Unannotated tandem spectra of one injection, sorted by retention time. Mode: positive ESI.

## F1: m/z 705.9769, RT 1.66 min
693.0161=70, 645.0235=84, 644.0143=1000, 643.9545=97, 622.0278=70, 602.0541=131, 602.0191=91, 598.7366=57, 595.7769=54, 569.8738=60, 510.8469=64, 462.8143=64, 435.9704=84, 410.8036=97, 394.9661=57, 393.9665=60, 366.9530=74, 324.8496=87, 211.1366=81

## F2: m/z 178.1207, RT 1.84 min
178.1232=1000, 158.9828=49, 158.9524=39, 154.9972=23, 141.9600=45, 140.9975=30, 119.0493=114, 115.9752=26, 113.9658=24, 91.0532=25

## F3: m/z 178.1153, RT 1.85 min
171.9477=180, 159.0062=260, 150.0153=270, 137.9646=440, 132.0008=270, 120.0602=190, 119.0507=1000, 113.0928=240, 91.0523=310, 90.9381=310, 79.0019=270

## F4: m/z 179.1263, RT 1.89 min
179.1260=1000, 155.9766=255, 141.9594=541, 137.0737=224, 119.0488=337, 91.0541=520

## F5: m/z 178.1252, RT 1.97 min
178.1230=1000, 158.9327=29, 153.9753=66, 153.9283=34, 140.9966=28, 120.0549=45, 119.0493=237, 92.0602=22

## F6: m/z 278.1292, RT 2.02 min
278.1269=421, 262.1259=173, 261.1281=293, 260.1223=233, 259.1128=1000, 258.9136=165, 233.0693=226, 221.1228=150, 213.9254=143, 201.0482=248, 191.0319=203, 177.0196=128, 141.1308=188, 133.0635=226

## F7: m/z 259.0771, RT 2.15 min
249.9768=545, 232.0256=400, 173.0951=436, 151.0814=1000, 132.1007=418

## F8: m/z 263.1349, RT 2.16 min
263.1337=376, 261.1310=1000, 261.0747=54, 261.0383=45, 245.0894=48, 245.0299=37, 189.7732=54, 175.1476=43, 166.9436=33, 149.1321=33

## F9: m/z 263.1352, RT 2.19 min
263.1340=271, 261.1308=1000, 260.7337=35

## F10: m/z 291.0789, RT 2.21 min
289.0928=1000, 265.0980=44, 264.9180=46, 249.1416=74, 242.1781=48, 241.0016=46, 239.0753=53, 238.9092=65, 235.0455=62, 231.0862=60, 228.9876=37, 219.1697=79, 203.0014=72, 199.9590=58, 195.0523=55, 186.9886=53, 177.0460=58, 175.0043=69, 172.9492=51, 146.9954=39, 141.0346=65

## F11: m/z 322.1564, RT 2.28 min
322.1560=343, 305.1436=47, 304.1434=142, 303.1423=1000, 263.0744=36, 201.0952=30, 161.0343=31

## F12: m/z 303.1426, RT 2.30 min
303.1390=1000, 284.1652=93, 281.9260=83, 279.0428=107, 277.9066=107, 269.7955=57, 262.9868=100, 262.0734=63, 261.0844=87, 256.0319=53, 245.8946=110, 238.9342=107, 236.0249=63, 220.0566=80, 217.1033=70, 198.9751=80, 176.9346=90, 139.1119=77, 83.0845=90

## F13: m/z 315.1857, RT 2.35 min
306.9803=55, 299.1647=106, 297.1560=679, 296.0789=82, 281.1431=65, 280.1422=177, 279.1439=1000, 267.9096=99, 263.1506=252, 253.1076=68, 239.1566=154, 235.1152=68, 191.0951=136, 185.0934=102, 167.0247=106, 165.1146=85, 159.0091=58, 155.0130=102, 147.0630=355, 130.9347=89, 103.0391=901, 89.0609=297, 87.0415=352

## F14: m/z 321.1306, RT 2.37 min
321.1316=266, 319.1363=1000, 275.1178=30, 261.1302=50

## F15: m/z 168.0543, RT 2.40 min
168.0557=1000, 163.0279=74, 155.0528=68, 151.1100=48, 148.0560=115, 139.0522=338, 125.9845=60, 125.9626=58, 113.0351=54, 102.9687=40, 101.9982=52, 84.9575=221

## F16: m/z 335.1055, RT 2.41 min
335.1017=491, 333.1164=1000, 316.8818=37, 305.1205=47, 299.7951=31, 294.1191=47, 276.1125=94, 275.1127=142, 265.0962=41, 252.0843=87, 251.0797=97, 251.0407=42, 242.0943=37, 233.0833=53, 227.9261=41, 221.0707=69, 207.0537=72, 191.0018=33, 177.9918=45, 163.0245=37, 162.1096=31, 144.9945=39

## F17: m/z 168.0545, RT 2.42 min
168.0539=1000, 152.0065=34, 151.0107=53, 150.1025=22, 148.0592=69, 143.9952=63, 139.0522=96, 126.0438=84, 125.9847=57, 115.0076=28, 108.9667=29, 102.9711=54, 97.0324=34, 84.9585=114

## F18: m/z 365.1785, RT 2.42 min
365.1761=1000, 363.1592=79, 360.1489=71, 351.0109=59, 348.1675=46, 347.1664=416, 341.2422=71, 333.1225=42, 328.8508=52, 325.8759=42, 325.0648=42, 321.1234=310, 314.9545=44, 307.1660=56, 277.0949=98, 261.9440=73, 249.0739=42, 237.0114=48, 233.0642=56, 217.0199=63, 189.0490=48, 184.0797=46, 165.9869=50, 148.0348=46, 137.0662=50, 131.0071=42, 103.0555=96, 74.9314=65

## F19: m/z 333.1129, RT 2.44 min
333.1150=1000, 315.1214=89, 303.8646=54, 289.1635=79, 284.8885=91, 275.1096=126, 261.1172=72, 259.0832=79, 248.9485=52, 218.9915=59, 217.9591=49, 213.1116=57, 203.0597=57, 182.0186=44

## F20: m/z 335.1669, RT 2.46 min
335.1678=1000, 333.1084=122, 314.0061=52, 308.9324=52, 305.1558=33, 304.1251=29, 303.1385=499, 298.1598=42, 291.1499=87, 287.1133=39, 279.0023=59, 277.0267=29, 274.1586=35, 274.1124=29, 273.0078=41, 265.9460=33, 165.1684=64, 160.0869=64, 159.0100=53, 158.9541=48

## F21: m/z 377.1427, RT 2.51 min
377.1389=1000, 375.0977=65, 374.0628=55, 355.2639=62, 311.0468=88, 275.1068=296, 257.1004=47, 245.0602=57, 201.0723=62, 167.0359=44, 156.9833=96, 149.0739=83, 115.9585=112

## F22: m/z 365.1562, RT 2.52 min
365.1570=728, 363.1623=1000

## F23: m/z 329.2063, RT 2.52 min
329.2081=49, 327.2009=836, 283.1744=54, 239.1504=64, 221.1372=69, 178.1165=31, 177.1118=400, 134.0885=108, 133.0858=897, 90.0628=44, 89.0595=1000

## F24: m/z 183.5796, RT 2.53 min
181.9783=44, 181.0420=115, 179.0188=38, 173.1503=40, 166.9997=60, 163.0294=232, 162.0713=91, 161.1875=32, 161.0645=1000, 160.9690=52, 159.9708=179, 154.9375=48, 148.0562=91, 145.0172=147, 142.9599=54, 141.9543=71, 139.0504=456, 131.9719=40, 129.0665=61, 126.0450=179, 113.9645=75, 97.9681=95

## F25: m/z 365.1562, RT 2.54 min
365.1584=341, 363.1622=1000, 305.1567=75

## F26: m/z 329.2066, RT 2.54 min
329.2103=44, 327.2012=948, 283.1740=67, 265.1622=30, 239.1493=55, 221.1408=47, 178.1149=75, 177.1127=443, 134.0895=86, 133.0853=1000, 90.0614=51, 89.0596=902

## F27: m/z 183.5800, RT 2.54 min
181.0381=187, 165.0602=55, 163.0263=167, 161.0655=1000, 159.9701=65, 149.0246=75, 148.0568=342, 145.0228=77, 142.9604=55, 141.9599=50, 141.0507=75, 139.0551=160, 138.0452=122, 131.9749=52, 130.0485=75, 126.9652=52, 126.0445=190, 119.0016=50, 104.0310=92, 102.0224=100, 97.9655=55

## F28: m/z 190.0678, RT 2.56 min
190.0685=1000, 172.9731=34, 168.0557=109, 165.9776=49, 163.9735=36, 163.0281=47, 161.0639=332, 161.0014=51, 151.0241=43, 149.0744=81, 147.9412=72, 147.0487=43, 139.0504=83, 133.0169=68, 115.0755=47, 91.0232=74

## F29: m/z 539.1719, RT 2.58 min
539.1732=1000, 537.1407=42, 504.0980=42, 493.1243=58, 490.9125=55, 457.2062=55, 456.9203=63, 456.2109=50, 438.9812=55, 437.2368=76, 435.0350=66, 433.0088=66, 419.2225=303, 419.1143=45, 410.9581=66, 408.0244=47, 397.8385=84, 376.4262=79, 370.9461=53, 305.1540=55, 300.9119=53, 297.0708=63, 263.2347=42, 238.0211=58, 207.0233=55, 195.0506=53, 191.0913=45, 96.0729=61

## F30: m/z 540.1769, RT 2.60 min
540.1711=776, 538.0839=112, 537.1565=263, 526.2627=132, 525.6819=151, 523.2407=184, 481.2761=132, 473.1059=138, 458.9535=125, 455.0147=112, 440.8967=197, 421.2365=164, 420.2314=283, 419.2266=1000, 402.2693=197, 396.9030=184, 380.9739=132, 337.2119=237, 321.0259=132, 263.0775=151, 239.0907=125, 226.1421=184, 212.9165=118, 195.0621=171, 171.0620=164, 131.0675=132, 124.9940=112, 97.9892=158

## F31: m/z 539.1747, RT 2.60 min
539.1772=1000, 537.2153=40, 524.2601=40, 518.9962=51, 483.8322=38, 479.1625=45, 459.2720=43, 457.1705=65, 456.2749=105, 420.2253=69, 419.2143=43, 375.9448=65, 372.8548=49, 367.0282=65, 361.7351=58, 353.0660=56, 346.7704=51, 303.1454=51, 275.9496=65, 255.0587=51, 254.9231=38, 239.0930=56, 233.1777=65, 228.0192=45, 222.0797=43, 221.0777=69, 159.1160=51, 113.0586=60

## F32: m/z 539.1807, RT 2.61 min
539.1819=1000, 523.2541=65, 523.2035=62, 486.8460=71, 474.8623=65, 454.8934=65, 443.8160=86, 441.1127=60, 439.2487=62, 438.2298=62, 420.2111=86, 419.2108=68, 398.0418=57, 355.2058=89, 354.9952=107, 351.1988=57, 345.1210=107, 326.2819=68, 316.9683=89, 299.0582=57, 293.9250=57, 242.0959=65, 207.0456=95, 193.0365=57, 167.0029=65, 160.1057=77, 153.0188=89, 89.0603=95

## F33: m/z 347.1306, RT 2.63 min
347.1299=1000, 328.2008=53, 324.8839=81, 323.3855=69, 319.1432=61, 304.2192=48, 303.0734=53, 289.9401=53, 289.0954=66, 258.1044=61, 220.9549=66

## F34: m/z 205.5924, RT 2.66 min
194.9720=55, 192.9101=40, 189.0468=186, 188.0169=50, 187.0290=48, 186.8135=33, 184.0822=37, 183.1720=35, 183.0775=1000, 183.0125=40, 181.9530=53, 181.0437=40, 173.0742=51, 171.0306=74, 163.0288=373, 161.0656=614, 148.0542=42, 145.0160=195, 120.0063=37, 118.9964=68, 117.0361=39, 98.9695=40

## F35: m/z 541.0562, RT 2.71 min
273.0249=66, 272.0348=131, 271.0315=1000, 157.0150=34, 156.0109=406

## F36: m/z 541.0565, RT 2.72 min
273.0307=57, 272.0374=105, 271.0310=1000, 156.0116=500, 108.0426=47

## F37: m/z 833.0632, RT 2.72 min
565.0364=66, 564.0394=51, 563.0377=143, 311.0194=39, 295.0093=96, 294.0208=194, 293.0134=1000

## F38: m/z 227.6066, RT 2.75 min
225.0604=70, 215.0583=74, 207.0544=354, 206.0947=54, 205.0910=1000, 205.0412=55, 200.0586=50, 196.0924=102, 189.0451=231, 187.9222=50, 184.0819=94, 183.0787=524, 182.0749=66, 181.9515=79, 181.0400=76, 174.0733=54, 169.9832=61, 163.0276=255, 161.0647=648, 145.1405=72, 145.0158=399, 139.0506=258, 119.9730=79, 117.9313=46, 105.9293=50, 100.9878=54, 89.0594=54

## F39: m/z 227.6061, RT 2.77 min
225.0646=48, 211.0473=67, 209.0441=44, 207.0543=329, 205.0916=1000, 205.0383=43, 189.0407=345, 183.0771=488, 182.0605=52, 181.9481=48, 181.0393=138, 177.0463=39, 174.0699=102, 171.9994=39, 164.0304=63, 163.0274=198, 161.0655=397, 160.0586=44, 159.0088=40, 145.0149=164, 139.0524=155, 126.0439=123, 124.9960=45, 115.0770=53, 107.9516=33, 100.0286=39, 89.0595=80, 80.0026=44

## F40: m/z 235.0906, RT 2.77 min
235.0907=1000, 231.0314=90, 223.0929=87, 213.0790=87, 207.0513=116, 205.0900=99, 205.0163=165, 204.9827=75, 204.0706=212, 191.0828=93, 191.0287=119, 183.0768=180, 178.9995=104, 177.0215=87, 168.0560=139, 162.0462=72, 160.9906=70, 160.0469=287, 152.0590=75, 147.0372=423, 145.0975=116, 139.0519=209, 138.1346=90, 138.0296=119, 127.9903=72, 116.9625=93, 113.0595=119, 89.0576=90

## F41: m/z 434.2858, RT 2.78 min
432.2798=312, 417.2581=46, 416.2573=208, 415.2537=1000, 371.2270=31, 221.1385=81, 177.1124=212, 133.0856=391, 89.0595=333

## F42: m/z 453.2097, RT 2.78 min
453.2135=143, 451.2146=1000, 393.2104=110

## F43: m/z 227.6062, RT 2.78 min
221.0691=51, 218.8914=69, 215.0597=69, 208.0551=66, 207.0830=81, 207.0490=240, 205.0916=1000, 195.1344=66, 189.0441=431, 184.0834=84, 183.0770=470, 182.9530=129, 181.0662=84, 181.0335=99, 179.9420=63, 174.0812=96, 163.0310=129, 161.0656=356, 161.0161=54, 160.0727=102, 152.0589=102, 145.0160=267, 142.9578=48, 139.0531=183, 133.0378=63, 117.0383=99

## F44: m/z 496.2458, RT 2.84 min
496.2447=1000, 493.1534=44, 479.2396=48, 467.1648=83, 458.9771=64, 453.9343=58, 453.2141=54, 451.2199=109, 449.4973=46, 437.0255=42, 431.3480=50, 407.1834=52, 406.3068=54, 393.2135=73, 340.9078=52, 308.9766=46, 293.8974=50, 277.0672=58, 275.1154=48, 254.9266=52, 235.0239=42, 211.0537=58, 207.0493=44, 172.9676=54, 165.0298=71, 123.0821=52, 87.0430=58, 83.0482=56

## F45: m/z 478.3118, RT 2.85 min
478.3138=32, 476.3061=525, 461.2848=62, 460.2830=246, 459.2799=1000, 415.2510=38, 371.2274=31, 265.1650=47, 221.1387=79, 177.1124=225, 133.0857=435, 90.0631=30, 89.0594=409

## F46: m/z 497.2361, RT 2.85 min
497.2354=767, 495.2412=1000

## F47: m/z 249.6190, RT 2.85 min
247.9058=42, 233.0716=284, 228.1048=40, 227.1035=1000, 225.0641=81, 207.0566=371, 206.0939=41, 205.0903=286, 196.0903=171, 190.0494=69, 189.0443=238, 187.0251=39, 183.0794=203, 182.0695=55, 181.0324=39, 175.0551=35, 174.0707=45, 164.0294=76, 163.0660=39, 163.0258=83, 161.0643=183, 152.0581=32, 145.0170=64, 139.0528=129, 132.0393=41, 124.9927=39, 89.0687=32, 88.1064=41

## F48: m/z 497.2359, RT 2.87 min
497.2367=235, 495.2427=1000, 437.2348=55

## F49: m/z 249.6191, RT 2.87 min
234.0850=67, 233.0689=597, 228.9849=63, 227.1035=1000, 225.0620=148, 222.9218=63, 220.1117=76, 218.0977=72, 215.0567=85, 207.0540=269, 205.0930=657, 196.0081=72, 189.0462=238, 184.0821=81, 183.0780=348, 182.0814=79, 181.0452=74, 174.0726=191, 163.0284=325, 161.0659=518, 161.0181=63, 148.0540=63, 147.0416=79, 145.0162=310, 140.8595=74, 139.0484=139, 131.0458=76, 109.1066=70

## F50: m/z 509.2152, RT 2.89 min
509.2204=1000, 506.3128=37, 500.7558=52, 492.1040=37, 453.5157=37, 452.2321=37, 446.5226=32, 437.2401=31, 427.2575=31, 415.2354=36, 414.9200=33, 407.1941=48, 405.4769=39, 393.1239=32, 385.9601=35, 368.3124=43, 295.1646=44, 282.0667=46, 277.1010=35, 269.8281=39, 260.8582=33, 257.1647=33, 251.0763=31, 249.0689=37, 223.1360=47, 175.0937=32, 152.8908=39, 89.0572=31

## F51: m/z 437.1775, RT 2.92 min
437.1801=650, 435.1868=1000, 417.1550=51, 392.0846=57, 391.1772=57, 390.9556=54, 357.3423=83, 347.0647=51, 346.8901=70, 340.9807=61, 296.1830=102, 273.0514=86, 227.9235=61, 223.0507=70, 222.8976=64, 175.1477=70, 131.0487=73, 94.0709=89, 89.0600=80, 81.0592=64

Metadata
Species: Homo sapiens
MS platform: maXis impact HD
Preparation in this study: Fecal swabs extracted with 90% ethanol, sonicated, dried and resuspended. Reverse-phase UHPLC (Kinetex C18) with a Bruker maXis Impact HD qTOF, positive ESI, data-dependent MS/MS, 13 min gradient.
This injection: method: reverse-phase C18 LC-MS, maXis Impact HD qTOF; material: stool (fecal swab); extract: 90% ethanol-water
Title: American Gut Phase 1 - Metabolomics
MassIVE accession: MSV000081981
